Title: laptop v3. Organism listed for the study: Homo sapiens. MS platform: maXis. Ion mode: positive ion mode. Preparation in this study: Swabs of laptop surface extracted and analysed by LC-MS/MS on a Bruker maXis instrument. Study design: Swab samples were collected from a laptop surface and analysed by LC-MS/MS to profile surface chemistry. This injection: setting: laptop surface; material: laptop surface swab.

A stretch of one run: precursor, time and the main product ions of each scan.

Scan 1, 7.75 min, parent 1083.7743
{"Mz": [250.993,287.160,293.182,305.133,405.225,455.241,456.853,457.321,551.398,572.806,577.415,587.384,589.395,631.418,635.412,665.491,699.520,785.437,831.514,1081.678,1081.746,1083.774],
 "rel_int": [11,10,10,10,10,11,11,10,15,12,11,15,12,13,11,13,13,12,11,23,13,999]}

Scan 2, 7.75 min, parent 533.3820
{"Mz": [96.997,126.099,173.126,183.034,184.112,193.090,202.803,221.119,224.124,245.077,251.125,259.115,277.137,279.059,337.200,349.280,459.450,475.343,507.541,515.376,531.373,533.378],
 "rel_int": [87,107,93,89,89,97,107,184,101,87,155,87,180,87,91,91,101,91,93,105,186,999]}

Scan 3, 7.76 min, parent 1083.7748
{"Mz": [77.029,158.963,226.951,265.965,333.195,452.304,455.217,479.327,511.353,533.391,563.381,566.905,589.399,603.385,627.342,673.439,1079.690,1080.651,1080.734,1081.687,1081.762,1083.774],
 "rel_int": [10,10,14,12,13,9,14,10,11,11,10,10,18,11,11,15,14,11,13,11,15,999]}

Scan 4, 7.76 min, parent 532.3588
{"Mz": [58.036,144.091,155.068,175.134,188.103,195.097,207.108,221.119,226.951,227.123,251.122,263.091,269.160,277.139,278.143,339.292,413.267,465.368,491.346,517.380,529.381,532.359],
 "rel_int": [11,12,10,13,10,25,11,19,17,10,31,11,10,18,14,20,10,12,12,10,18,999]}

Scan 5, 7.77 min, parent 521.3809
{"Mz": [95.134,97.074,121.039,141.083,177.084,179.101,184.882,191.122,195.104,209.110,211.090,226.123,228.164,324.251,347.261,365.127,397.885,434.128,437.241,503.280,519.363,521.379],
 "rel_int": [140,105,110,121,121,128,144,130,105,117,114,101,105,101,105,103,133,121,110,105,830,999]}

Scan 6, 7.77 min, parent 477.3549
{"Mz": [98.974,146.065,155.085,177.100,189.082,200.203,212.966,221.101,257.142,271.249,277.030,277.153,291.194,313.196,320.007,355.064,366.310,391.281,407.297,441.062,474.361,477.354],
 "rel_int": [76,133,78,76,76,70,110,78,82,72,80,80,80,72,82,76,72,95,78,70,88,999]}

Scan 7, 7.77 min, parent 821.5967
{"Mz": [121.109,161.095,249.110,255.134,281.170,307.378,333.213,340.179,381.175,483.383,503.280,527.302,619.405,678.527,687.013,760.493,817.588,818.139,818.550,818.685,819.565,821.594],
 "rel_int": [105,92,105,93,88,92,113,92,122,115,92,112,115,88,112,105,161,110,265,100,310,999]}

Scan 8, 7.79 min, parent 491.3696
{"Mz": [61.994,113.054,131.086,149.093,149.126,159.120,176.072,233.118,233.162,235.130,236.132,236.166,237.145,237.856,270.313,336.791,436.339,453.323,475.394,488.842,489.338,491.368],
 "rel_int": [87,80,108,156,104,84,82,238,113,999,179,97,99,82,82,99,82,87,87,115,225,547]}

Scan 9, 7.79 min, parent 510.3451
{"Mz": [133.088,137.103,149.090,161.060,182.075,183.098,331.234,335.198,351.155,370.833,403.290,428.725,441.289,441.330,467.349,468.356,469.367,481.802,483.983,507.359,508.376,510.343],
 "rel_int": [20,17,17,16,15,17,18,16,16,18,16,19,22,35,37,17,20,16,17,44,27,999]}

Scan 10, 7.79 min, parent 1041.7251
{"Mz": [158.985,180.028,226.949,230.809,293.168,317.173,531.344,533.381,534.379,573.413,575.380,590.410,649.379,737.479,743.425,829.599,1028.544,1037.723,1038.675,1039.662,1039.707,1041.725],
 "rel_int": [74,78,102,78,91,82,96,72,85,126,127,93,89,77,93,89,72,77,95,83,134,999]}

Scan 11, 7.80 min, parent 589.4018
{"Mz": [109.110,121.039,261.146,299.721,327.765,331.143,332.266,333.170,335.178,335.211,388.967,395.374,434.321,448.350,519.366,524.406,529.386,553.378,553.882,557.470,587.422,589.410],
 "rel_int": [106,106,136,112,118,158,110,680,362,116,132,112,150,172,154,136,114,436,256,110,246,999]}

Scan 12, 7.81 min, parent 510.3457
{"Mz": [125.865,149.097,161.101,194.131,211.090,225.114,255.220,265.147,319.034,334.235,367.724,371.244,445.295,467.349,468.351,485.289,485.354,505.183,507.360,508.369,508.707,510.346],
 "rel_int": [15,16,14,15,14,14,17,16,14,14,13,16,21,192,94,17,16,14,21,28,13,999]}

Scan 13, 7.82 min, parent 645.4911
{"Mz": [126.103,153.086,235.095,245.186,251.100,279.156,317.172,319.153,319.185,347.218,361.215,388.278,507.358,577.853,619.416,625.456,627.447,630.477,642.441,643.147,643.440,645.490],
 "rel_int": [62,59,76,55,65,61,116,54,70,143,56,77,57,63,63,65,62,58,91,59,208,999]}

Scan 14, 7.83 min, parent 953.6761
{"Mz": [77.015,129.095,133.100,197.979,233.117,234.116,235.125,249.141,364.182,382.232,477.358,489.352,490.362,491.368,492.378,671.414,716.442,949.692,950.613,951.614,951.671,953.676],
 "rel_int": [23,25,23,23,228,25,25,27,23,26,82,152,63,68,37,24,28,26,23,27,25,999]}

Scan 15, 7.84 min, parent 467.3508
{"Mz": [124.117,129.989,153.129,185.141,195.138,213.149,213.170,221.983,249.141,265.963,282.134,331.181,343.249,401.265,406.327,427.438,438.240,464.232,465.347,465.394,465.437,467.355],
 "rel_int": [362,405,427,326,268,275,275,268,261,297,246,362,261,217,275,239,217,261,470,326,413,999]}

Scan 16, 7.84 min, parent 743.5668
{"Mz": [151.041,197.144,205.087,249.165,311.138,340.190,343.179,361.187,401.261,417.225,418.226,466.338,624.428,661.451,666.097,686.490,739.505,740.508,741.506,741.533,741.820,743.564],
 "rel_int": [108,114,118,165,108,112,110,141,125,219,123,129,112,151,131,112,129,210,229,204,125,999]}

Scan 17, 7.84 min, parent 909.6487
{"Mz": [112.120,208.096,226.952,233.114,347.180,445.329,477.352,489.358,521.390,572.421,573.406,582.691,632.936,635.450,715.402,828.656,905.677,906.596,906.637,907.543,907.633,909.649],
 "rel_int": [16,14,22,14,14,19,25,17,22,14,16,16,14,14,13,15,27,19,20,22,24,999]}

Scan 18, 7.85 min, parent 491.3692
{"Mz": [105.067,133.093,135.082,148.047,149.060,158.957,164.148,187.032,198.135,225.215,233.115,234.116,235.128,319.854,370.910,399.044,410.123,421.244,457.997,488.840,489.354,491.371],
 "rel_int": [32,31,30,38,35,29,31,34,34,34,575,100,64,30,29,41,32,32,30,86,159,999]}

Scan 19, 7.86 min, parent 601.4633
{"Mz": [145.100,152.078,163.072,216.144,235.131,243.030,257.007,261.148,317.171,319.176,345.207,345.214,362.180,371.795,463.341,491.338,499.357,516.377,517.421,598.919,599.430,601.464],
 "rel_int": [21,26,36,28,23,24,21,24,30,36,26,39,21,36,29,24,24,22,22,25,231,999]}

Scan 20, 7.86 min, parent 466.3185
{"Mz": [135.122,139.075,153.121,166.088,213.153,264.994,265.198,265.959,293.155,319.267,344.055,353.847,393.258,423.311,424.306,425.333,426.352,427.318,429.281,463.302,463.357,466.319],
 "rel_int": [58,58,66,70,145,59,66,79,63,59,65,68,68,59,70,56,77,58,75,129,76,999]}

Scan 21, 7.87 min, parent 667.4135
{"Mz": [104.995,119.089,125.062,133.104,136.073,147.093,175.073,207.104,211.104,255.114,311.284,325.092,354.235,409.215,476.375,576.437,599.428,600.430,621.408,621.495,664.482,665.491],
 "rel_int": [107,93,106,102,95,100,98,97,113,100,114,104,111,120,97,107,999,603,250,155,246,649]}

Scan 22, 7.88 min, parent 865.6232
{"Mz": [157.135,226.956,280.157,323.188,337.098,349.157,353.201,421.240,477.357,478.355,489.351,513.188,555.398,563.429,588.325,631.116,646.394,666.441,852.791,862.983,863.577,865.622],
 "rel_int": [16,17,14,14,19,16,21,17,23,17,18,16,19,16,16,16,14,15,16,18,51,999]}

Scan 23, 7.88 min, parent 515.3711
{"Mz": [99.057,124.102,133.100,151.112,163.113,190.999,233.113,234.118,259.136,261.147,262.151,273.185,313.300,359.217,434.348,449.345,495.398,501.382,513.350,513.386,513.421,513.539],
 "rel_int": [103,105,105,127,96,129,542,579,160,999,163,100,110,115,110,146,124,105,184,184,131,136]}

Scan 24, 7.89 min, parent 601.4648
{"Mz": [108.045,131.105,165.047,207.076,209.103,211.073,213.132,249.110,261.192,301.176,333.279,345.207,346.206,347.146,347.206,361.206,413.202,456.106,473.810,598.434,599.435,601.463],
 "rel_int": [61,67,66,76,59,61,65,102,69,61,64,230,64,59,72,59,66,60,60,143,314,999]}

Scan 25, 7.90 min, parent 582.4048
{"Mz": [135.009,135.078,145.089,193.080,193.968,213.161,291.166,292.166,293.174,324.198,445.308,507.063,517.375,542.961,546.382,553.596,567.475,579.422,580.413,580.458,580.712,582.404],
 "rel_int": [6,6,6,7,6,7,10,7,6,6,11,7,10,7,7,6,8,20,10,8,12,999]}

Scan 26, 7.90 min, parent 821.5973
{"Mz": [200.958,209.957,219.105,380.202,396.218,419.313,433.172,451.299,507.383,525.367,563.358,563.432,575.432,577.420,592.109,599.419,628.920,778.516,817.527,818.549,819.565,821.596],
 "rel_int": [11,13,12,13,12,11,12,11,12,11,15,12,12,13,14,12,12,12,20,22,39,999]}

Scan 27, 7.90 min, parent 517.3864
{"Mz": [76.919,109.061,128.937,145.102,157.103,163.111,203.158,233.026,233.113,234.115,261.146,262.149,281.150,348.207,515.374,517.387],
 "rel_int": [20,24,23,30,24,21,23,20,88,28,999,149,20,27,35,281]}

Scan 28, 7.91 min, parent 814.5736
{"Mz": [133.085,235.904,256.069,303.722,307.143,365.135,387.245,409.235,477.361,499.377,503.438,517.391,547.414,579.700,780.937,802.270,811.301,811.567,811.575,812.494,812.552,814.572],
 "rel_int": [34,36,36,38,36,38,35,42,57,36,34,57,35,38,34,34,37,89,102,76,41,999]}

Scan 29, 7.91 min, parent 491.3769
{"Mz": [131.094,149.095,158.106,167.138,177.095,209.113,219.096,233.117,234.118,235.130,236.136,245.106,249.141,267.158,407.190,410.967,434.328,467.847,488.382,489.253,489.355,491.370],
 "rel_int": [169,166,121,116,108,285,111,206,140,380,155,129,129,116,111,169,121,129,116,124,438,999]}

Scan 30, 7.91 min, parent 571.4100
{"Mz": [117.092,147.019,173.151,185.136,191.106,191.172,231.195,281.267,315.154,317.172,318.207,319.184,366.235,427.340,430.301,453.334,485.339,545.374,567.878,569.374,569.422,571.410],
 "rel_int": [262,243,733,219,215,200,313,200,306,968,204,278,223,208,200,208,266,341,200,372,239,999]}

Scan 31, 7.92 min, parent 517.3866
{"Mz": [96.087,109.066,109.104,117.071,122.035,135.131,151.076,181.126,187.154,199.116,231.111,233.121,235.139,253.137,261.145,262.149,263.152,375.744,391.314,511.410,515.371,517.381],
 "rel_int": [30,48,28,28,30,29,46,27,27,27,33,50,36,27,999,150,33,30,28,30,33,263]}

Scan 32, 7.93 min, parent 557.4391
{"Mz": [139.118,153.130,219.048,220.056,229.054,249.144,277.140,303.126,305.172,317.176,318.176,349.266,359.258,458.981,465.681,485.332,513.381,547.692,553.879,554.409,555.422,557.438],
 "rel_int": [21,21,19,21,19,19,21,35,30,35,21,33,26,23,22,21,20,22,23,50,74,999]}

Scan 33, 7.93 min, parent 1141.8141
{"Mz": [153.125,226.951,240.917,517.379,533.365,540.307,573.408,578.847,589.408,590.424,620.455,633.428,650.424,652.337,693.548,739.008,946.648,1137.729,1138.705,1138.824,1139.785,1141.815],
 "rel_int": [13,27,16,14,18,14,21,13,22,14,13,13,19,13,14,15,13,17,21,17,18,999]}

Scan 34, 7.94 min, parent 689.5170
{"Mz": [111.045,138.968,313.274,330.242,355.240,357.254,373.253,415.220,417.280,427.304,433.217,435.231,435.271,445.316,447.328,531.397,533.380,619.438,672.439,686.496,687.495,689.514],
 "rel_int": [50,48,59,50,55,57,75,81,52,56,83,55,64,159,55,53,72,79,62,53,618,999]}

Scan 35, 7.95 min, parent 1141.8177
{"Mz": [179.109,200.956,226.952,333.951,344.167,350.057,362.257,430.926,479.367,499.919,517.392,572.417,603.432,618.436,633.426,673.416,707.444,774.321,1138.203,1139.740,1139.797,1141.818],
 "rel_int": [13,13,31,12,13,12,14,15,12,13,12,14,14,12,16,15,13,13,12,13,14,999]}

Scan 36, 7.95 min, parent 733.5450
{"Mz": [157.103,212.094,212.135,226.955,233.074,263.125,353.223,401.218,412.342,419.199,475.231,477.356,488.835,491.363,494.881,675.470,730.450,730.818,731.167,731.487,731.521,733.544],
 "rel_int": [12,12,12,16,15,16,17,16,12,12,22,17,13,16,14,18,18,16,15,27,41,999]}

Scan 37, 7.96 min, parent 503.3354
{"Mz": [122.085,136.987,137.071,214.216,223.125,235.129,242.206,302.244,321.236,348.255,373.266,375.066,390.217,396.218,396.400,443.350,452.449,461.482,475.374,501.342,501.388,503.339],
 "rel_int": [103,98,96,169,134,88,103,146,108,91,111,134,111,114,96,164,131,106,103,134,209,999]}

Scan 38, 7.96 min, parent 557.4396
{"Mz": [109.028,148.956,159.120,168.870,217.102,229.802,233.108,235.101,247.987,250.159,277.157,298.288,301.181,303.158,304.148,305.177,317.176,383.684,489.701,531.334,555.424,557.441],
 "rel_int": [100,128,138,100,109,124,133,109,124,117,100,102,155,297,102,200,176,105,109,105,321,999]}

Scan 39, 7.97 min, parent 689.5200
{"Mz": [109.065,161.098,261.112,289.142,361.194,361.243,363.197,389.192,390.233,429.295,433.217,489.327,505.361,520.794,533.424,628.083,667.456,686.473,686.994,687.485,687.942,689.519],
 "rel_int": [12,13,12,17,13,15,17,20,12,15,13,16,12,12,13,12,22,14,13,62,13,999]}

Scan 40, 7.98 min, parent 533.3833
{"Mz": [189.091,199.931,205.207,239.026,247.133,249.106,252.132,260.235,278.163,297.170,307.142,359.206,369.211,395.700,438.974,456.285,530.356,531.365,531.426,531.793,531.880,533.381],
 "rel_int": [21,19,23,23,19,56,19,22,18,22,24,20,19,22,20,19,25,59,24,19,22,999]}

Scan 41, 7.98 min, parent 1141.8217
{"Mz": [202.173,226.952,367.076,452.377,533.396,534.394,576.941,589.384,589.419,590.406,617.450,631.419,632.428,633.437,641.354,661.475,664.472,716.369,1137.809,1139.802,1139.852,1141.821],
 "rel_int": [19,33,20,21,61,19,19,33,19,25,30,39,29,54,20,21,23,23,20,43,37,999]}

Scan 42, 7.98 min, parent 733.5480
{"Mz": [109.107,149.063,263.127,291.157,305.138,323.210,333.176,365.248,401.229,447.265,448.279,475.276,502.386,503.068,533.362,645.464,673.476,675.488,719.476,730.527,731.485,733.541],
 "rel_int": [50,66,72,76,58,51,52,51,63,54,80,85,53,50,73,58,66,62,77,91,188,999]}

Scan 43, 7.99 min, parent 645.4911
{"Mz": [121.063,293.966,319.185,329.232,336.244,347.217,357.269,361.204,363.213,373.257,401.287,402.287,417.250,461.297,523.028,572.045,579.413,582.373,582.904,639.088,643.472,645.490],
 "rel_int": [10,10,12,23,10,15,15,11,12,24,16,10,11,10,10,10,15,11,13,10,141,999]}

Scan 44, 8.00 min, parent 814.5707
{"Mz": [216.849,226.927,226.948,292.202,337.108,343.200,393.305,456.322,503.325,533.377,717.500,747.492,752.497,787.875,794.161,798.757,811.529,811.579,812.485,812.563,812.607,814.569],
 "rel_int": [20,20,25,22,23,22,25,22,26,31,23,27,22,22,22,21,33,26,29,34,27,999]}

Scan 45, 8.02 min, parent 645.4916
{"Mz": [209.096,223.135,317.174,317.214,345.197,347.214,357.267,361.198,363.228,387.221,391.207,391.246,445.306,449.345,507.344,554.373,561.408,577.398,586.706,590.401,643.473,645.491],
 "rel_int": [22,22,34,23,34,30,23,26,26,22,25,27,24,29,22,22,30,23,23,25,93,999]}

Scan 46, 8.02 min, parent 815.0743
{"Mz": [183.107,187.152,226.952,291.196,335.202,519.416,533.381,568.370,654.641,673.415,703.841,747.484,782.905,793.196,795.996,796.543,811.572,811.882,812.566,813.519,813.561,815.073],
 "rel_int": [20,17,33,16,17,20,16,17,16,17,17,25,16,28,19,19,34,20,28,83,62,999]}

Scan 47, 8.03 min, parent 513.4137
{"Mz": [107.082,116.043,130.091,149.104,166.129,167.099,168.114,175.951,209.113,227.118,231.112,233.116,235.132,261.105,283.154,289.182,337.197,367.270,483.362,510.350,511.391,513.414],
 "rel_int": [70,71,63,130,79,125,95,68,87,87,62,87,68,82,67,81,62,60,117,62,97,999]}

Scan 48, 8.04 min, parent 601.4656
{"Mz": [161.093,185.120,187.160,213.159,285.205,303.310,313.242,315.206,321.269,345.199,345.225,357.264,365.139,488.906,492.244,533.380,534.385,567.882,599.384,599.451,599.818,601.466],
 "rel_int": [22,22,24,23,22,20,22,23,21,63,28,33,21,21,21,129,42,21,31,413,25,999]}

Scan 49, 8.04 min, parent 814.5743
{"Mz": [214.167,226.950,238.913,300.136,335.218,477.372,490.279,533.381,559.343,592.535,596.351,777.436,779.211,791.963,799.266,811.534,811.588,812.196,812.573,812.643,813.002,814.574],
 "rel_int": [17,25,17,16,26,22,17,28,19,17,19,16,16,16,16,27,21,17,34,18,18,999]}

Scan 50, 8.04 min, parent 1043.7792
{"Mz": [158.965,226.955,247.813,362.926,430.915,517.388,531.386,532.990,533.115,533.383,534.386,535.391,537.321,547.399,551.400,559.404,560.289,563.444,718.500,906.654,1039.680,1040.720],
 "rel_int": [26,61,20,25,36,20,25,29,23,999,295,123,24,20,29,25,24,21,23,20,22,29]}

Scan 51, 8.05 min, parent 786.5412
{"Mz": [151.078,184.075,226.949,337.215,433.330,491.364,503.296,533.380,549.394,677.852,719.398,719.505,721.477,754.225,782.528,782.879,783.509,783.550,783.994,784.488,784.562,786.541],
 "rel_int": [74,75,72,80,92,86,121,101,90,75,72,95,100,79,160,102,143,121,87,122,123,999]}

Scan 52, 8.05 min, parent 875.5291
{"Mz": [137.052,143.143,177.094,226.951,303.151,337.125,365.133,533.380,534.384,535.398,537.344,602.345,603.367,605.403,617.448,673.479,736.538,806.297,871.561,872.627,873.572,873.669],
 "rel_int": [116,116,116,358,134,118,194,999,432,260,110,136,110,152,122,136,128,118,106,146,368,224]}

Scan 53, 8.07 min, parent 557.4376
{"Mz": [149.065,158.960,170.143,175.089,177.034,184.895,263.178,272.285,277.153,283.354,301.139,302.135,303.157,319.188,376.820,415.281,423.770,475.386,524.434,525.358,555.409,557.438],
 "rel_int": [31,67,38,36,37,28,35,28,44,31,53,47,99,51,29,39,31,31,33,29,62,999]}

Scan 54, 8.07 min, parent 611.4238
{"Mz": [135.076,149.128,163.045,236.105,261.076,298.188,382.414,427.342,469.321,523.118,548.423,581.395,597.393,608.445,608.745,608.874,608.958,609.084,609.342,609.427,609.754,611.423],
 "rel_int": [23,24,22,23,23,26,22,20,44,21,24,23,23,44,123,21,28,122,29,94,50,999]}

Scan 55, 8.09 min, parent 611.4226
{"Mz": [243.222,305.140,333.168,359.321,365.131,411.231,411.361,427.353,443.308,452.232,459.202,467.368,607.442,608.459,608.619,608.745,609.083,609.311,609.430,609.760,609.922,611.423],
 "rel_int": [9,10,11,10,10,9,13,12,10,10,10,9,14,14,10,16,19,9,49,13,12,999]}

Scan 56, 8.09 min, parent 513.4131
{"Mz": [105.065,111.122,162.099,165.085,184.911,185.233,221.125,255.162,274.939,320.035,324.265,340.681,359.921,444.308,472.377,476.544,487.199,505.124,511.180,511.216,511.393,513.408],
 "rel_int": [36,53,36,39,44,34,49,51,37,61,38,42,40,65,41,50,41,44,38,37,195,999]}

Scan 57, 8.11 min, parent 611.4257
{"Mz": [270.974,359.178,411.358,608.455,608.748,609.085,609.422,609.453,609.759,611.426],
 "rel_int": [6,7,6,11,16,14,14,14,7,999]}

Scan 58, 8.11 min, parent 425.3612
{"Mz": [84.046,95.085,105.071,119.087,123.116,133.098,135.131,143.085,144.108,145.101,147.112,151.153,163.108,173.133,180.824,185.047,185.142,195.130,211.145,393.349,411.359,425.362],
 "rel_int": [40,39,107,54,45,41,39,70,41,61,39,47,41,41,47,44,41,49,41,46,68,999]}

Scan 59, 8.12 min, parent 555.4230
{"Mz": [107.084,155.113,207.878,217.117,248.994,268.173,271.143,275.151,285.198,288.297,300.908,301.144,303.223,308.083,329.201,339.263,401.285,415.324,552.375,552.422,553.388,555.424],
 "rel_int": [74,79,94,100,79,72,142,109,115,89,76,353,103,90,109,87,157,111,92,98,102,999]}

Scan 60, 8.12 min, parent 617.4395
{"Mz": [125.063,145.105,235.129,247.125,249.185,254.934,259.168,289.094,333.167,334.170,335.190,335.237,345.202,359.184,361.202,363.212,455.236,533.395,582.413,614.412,615.424,617.438],
 "rel_int": [133,66,105,79,73,68,74,69,244,69,102,82,73,72,384,146,66,82,102,110,573,999]}
